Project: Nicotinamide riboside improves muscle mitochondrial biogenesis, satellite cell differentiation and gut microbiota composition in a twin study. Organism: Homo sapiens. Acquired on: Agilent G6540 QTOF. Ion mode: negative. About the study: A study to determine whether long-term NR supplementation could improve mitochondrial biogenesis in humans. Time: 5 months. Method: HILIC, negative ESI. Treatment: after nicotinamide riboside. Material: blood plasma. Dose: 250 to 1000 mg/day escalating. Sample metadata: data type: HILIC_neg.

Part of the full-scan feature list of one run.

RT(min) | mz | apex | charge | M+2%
1.04 | 645.001 | 1.7e3 | - | -
1.04 | 236.992 | 1.7e3 | - | -
1.05 | 322.994 | 2.6e3 | - | -
1.05 | 448.305 | 2.5e3 | - | -
1.05 | 372.999 | 2.4e3 | - | -
1.05 | 386.993 | 2.2e3 | - | -
1.05 | 396.996 | 2.1e3 | - | -
1.05 | 456.994 | 2.0e3 | - | -
1.05 | 336.995 | 2.0e3 | - | -
1.05 | 536.999 | 1.9e3 | - | -
1.05 | 534.995 | 1.9e3 | - | -
1.05 | 464.996 | 1.7e3 | - | -
1.06 | 340.997 | 2.4e3 | - | -
1.07 | 296.994 | 1.8e3 | - | -
1.10 | 115.040 | 9.4e3 | - | -
1.15 | 568.361 | 6.1e3 | 1 | -
1.17 | 566.347 | 7.4e3 | 1 | -
1.17 | 634.334 | 1.9e3 | - | -
1.20 | 564.330 | 4.4e3 | 1 | -
1.22 | 540.331 | 3.1e4 | 1 | 5
1.22 | 608.318 | 5.1e3 | 1 | -
1.22 | 530.302 | 3.6e3 | 1 | 36
1.22 | 1035.664 | 2.2e3 | - | -
1.22 | 354.995 | 1.7e3 | - | -
1.24 | 612.330 | 2.2e3 | 1 | -
1.26 | 588.332 | 7.7e3 | 1 | -
1.27 | 568.362 | 2.7e4 | 1 | 5
1.27 | 590.345 | 5.7e3 | 1 | -
1.27 | 636.350 | 3.2e3 | - | -
1.27 | 558.331 | 2.7e3 | - | -
1.29 | 1089.707 | 2.7e3 | 1 | -
1.30 | 566.346 | 3.1e4 | 1 | -
1.30 | 634.333 | 3.3e3 | 1 | -
1.30 | 1087.694 | 2.4e3 | 1 | -
1.30 | 556.317 | 2.3e3 | - | -
1.31 | 554.343 | 2.4e3 | - | -
1.32 | 564.330 | 1.8e4 | 1 | -
1.32 | 583.256 | 2.0e3 | 1 | -
1.32 | 632.316 | 1.9e3 | - | -
1.33 | 1061.675 | 2.2e3 | - | -
1.34 | 1059.661 | 3.2e3 | 1 | -
1.36 | 540.330 | 1.1e5 | 1 | 6
1.36 | 1035.661 | 1.5e4 | 1 | 20
1.36 | 480.309 | 4.3e3 | 1 | -
1.36 | 1530.995 | 3.6e3 | 1 | 41
1.38 | 530.301 | 3.0e3 | 1 | 48
1.38 | 596.355 | 2.2e3 | - | -
1.39 | 538.314 | 6.5e3 | 1 | -
1.39 | 608.318 | 5.2e3 | 1 | -
1.40 | 376.989 | 1.9e3 | - | -
1.41 | 584.357 | 8.0e3 | 1 | -
1.41 | 582.341 | 2.3e3 | - | -
1.41 | 338.996 | 1.9e3 | - | -
1.41 | 336.992 | 1.8e3 | - | -
1.42 | 406.993 | 1.8e3 | - | -
1.43 | 89.024 | 3.2e3 | - | -
1.43 | 386.989 | 1.8e3 | - | -
1.43 | 240.991 | 1.8e3 | - | -
1.43 | 504.997 | 1.7e3 | - | -
1.43 | 322.995 | 1.7e3 | - | -
1.44 | 412.995 | 2.0e3 | - | -
1.44 | 226.993 | 2.0e3 | - | -
1.44 | 454.997 | 2.0e3 | - | -
1.44 | 416.996 | 1.8e3 | - | -
1.44 | 438.996 | 1.8e3 | - | -
1.45 | 450.993 | 2.1e3 | - | -
1.45 | 334.991 | 1.8e3 | - | -
1.45 | 546.998 | 1.8e3 | - | -
1.46 | 512.300 | 3.4e3 | - | -
1.46 | 556.325 | 2.8e3 | - | -
1.46 | 244.989 | 2.5e3 | - | -
1.46 | 356.992 | 2.1e3 | - | -
1.46 | 388.993 | 1.8e3 | - | -
1.48 | 396.993 | 1.8e3 | - | -
1.49 | 574.250 | 4.3e3 | 1 | 83
1.49 | 498.288 | 2.5e3 | - | -
1.49 | 548.217 | 1.7e3 | - | -
1.50 | 274.993 | 1.8e3 | - | -
1.51 | 400.993 | 1.9e3 | - | -
1.51 | 500.996 | 1.8e3 | - | -
1.51 | 306.996 | 1.8e3 | - | -
1.54 | 482.995 | 1.9e3 | - | -
1.54 | 394.992 | 1.8e3 | - | -
1.56 | 350.992 | 2.0e3 | - | -
1.56 | 314.990 | 1.8e3 | - | -
1.57 | 344.985 | 1.8e3 | - | -
1.57 | 488.988 | 1.7e3 | - | -
1.58 | 357.055 | 1.3e4 | 1 | -
1.58 | 243.062 | 7.2e3 | - | -
1.58 | 333.094 | 5.6e3 | 1 | -
1.58 | 289.068 | 4.8e3 | - | -
1.58 | 279.039 | 3.8e3 | - | -
1.58 | 322.991 | 2.5e3 | - | -
1.72 | 416.996 | 1.9e3 | - | -
1.73 | 244.988 | 2.1e3 | - | -
1.77 | 356.995 | 2.3e3 | - | -
1.82 | 524.278 | 5.3e3 | 1 | -
1.85 | 500.278 | 3.3e3 | 1 | -
1.85 | 228.037 | 3.1e3 | - | -
1.85 | 314.991 | 1.8e3 | - | -
